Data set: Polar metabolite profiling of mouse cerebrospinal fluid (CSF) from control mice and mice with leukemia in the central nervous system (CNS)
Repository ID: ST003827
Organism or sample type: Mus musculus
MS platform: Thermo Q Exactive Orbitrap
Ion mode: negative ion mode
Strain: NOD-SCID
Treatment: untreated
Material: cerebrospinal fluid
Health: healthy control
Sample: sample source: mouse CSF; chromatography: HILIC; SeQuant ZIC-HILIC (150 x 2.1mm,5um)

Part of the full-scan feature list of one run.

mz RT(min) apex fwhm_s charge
359.043 9.41 2.1e6 10 1
421.063 9.41 1.1e6 14 -
348.063 9.41 1.1e6 12 -
297.026 9.41 9.5e5 15 -
152.035 9.41 9.0e5 49 -
345.028 9.41 8.8e5 18 -
307.989 9.41 8.4e5 3 -
175.087 9.41 8.3e5 11 -
163.051 9.41 6.8e5 64 -
429.049 9.41 6.1e5 12 -
358.048 9.41 6.0e5 12 -
276.988 9.41 5.5e5 4 -
396.971 9.41 5.3e5 6 -
346.047 9.41 5.0e5 16 -
202.036 9.41 4.5e5 14 -
351.057 9.43 4.6e6 11 -
347.043 9.43 2.0e6 14 1
339.058 9.44 4.8e6 16 1
374.042 9.44 3.2e6 12 -
317.033 9.44 2.7e6 15 -
129.039 9.44 2.4e6 60 -
300.040 9.44 1.7e6 9 -
134.046 9.44 1.7e6 16 -
423.079 9.44 1.4e6 37 -
82.030 9.44 1.3e6 75 -
174.017 9.44 1.0e6 13 -
211.002 9.44 9.4e5 14 -
379.053 9.44 9.4e5 11 -
316.036 9.44 8.1e5 17 -
387.038 9.44 7.6e5 13 -
181.062 9.44 6.5e5 64 -
145.020 9.44 6.3e5 6 -
250.068 9.44 5.6e5 5 -
373.041 9.44 5.5e5 13 -
507.080 9.44 5.4e5 11 -
175.017 9.46 2.7e6 11 -
355.052 9.46 2.0e6 27 -
278.999 9.46 1.1e6 13 -
265.020 9.46 7.6e5 10 -
394.064 9.46 4.8e5 14 -
208.986 9.46 4.5e5 11 -
200.057 9.49 2.3e6 16 -
186.004 9.49 1.1e6 13 -
258.986 9.49 5.5e5 12 -
100.988 9.49 5.2e5 22 -
95.980 9.49 4.5e5 14 -
563.987 9.51 1.2e6 20 1
135.056 9.52 4.1e6 78 -
345.058 9.52 2.6e6 20 -
153.067 9.52 2.4e6 68 -
187.025 9.52 2.2e6 19 -
364.992 9.52 1.4e6 38 -
226.036 9.52 1.4e6 11 -
135.025 9.52 1.1e6 19 -
233.030 9.52 9.8e5 15 -
228.052 9.52 6.9e5 29 -
386.066 9.52 6.2e5 10 -
189.004 9.52 6.1e5 22 -
185.046 9.52 5.4e5 18 -
337.078 9.52 4.4e5 40 -
169.014 9.54 2.6e6 18 -
211.025 9.54 7.5e5 53 -
145.051 9.54 7.0e5 11 -
139.051 9.54 6.0e5 21 -
385.063 9.57 4.8e6 11 -
406.009 9.57 2.4e6 16 -
305.033 9.57 1.7e6 43 -
225.100 9.57 1.3e6 10 -
108.992 9.57 8.2e5 75 -
324.066 9.57 6.5e5 14 -
97.030 9.57 6.4e5 10 -
453.101 9.57 5.9e5 12 -
137.036 9.57 5.8e5 10 -
213.041 9.57 5.8e5 54 -
191.013 9.57 5.6e5 21 -
153.990 9.57 5.3e5 21 -
276.044 9.57 4.4e5 13 -
327.048 9.59 1.3e6 22 -
138.020 9.59 2.4e6 91 -
329.052 9.59 1.7e6 18 1
136.040 9.59 9.8e5 119 -
393.049 9.59 9.1e5 16 -
321.028 9.59 7.3e5 32 -
188.057 9.59 6.8e5 19 -
271.987 9.59 6.6e5 13 -
275.022 9.59 5.9e5 22 -
348.058 9.59 5.1e5 14 -
218.067 9.59 5.0e5 11 -
165.019 9.59 4.5e5 49 -
183.013 9.59 4.3e5 10 -
229.977 9.62 4.4e6 13 1
177.041 9.62 1.9e6 19 -
243.015 9.62 1.8e6 12 -
153.019 9.62 1.2e6 45 -
255.015 9.62 1.1e6 13 -
197.977 9.62 9.9e5 27 -
185.987 9.62 8.7e5 13 -
133.041 9.62 6.3e5 51 -
244.046 9.62 5.9e5 24 -
255.062 9.62 5.1e5 11 -
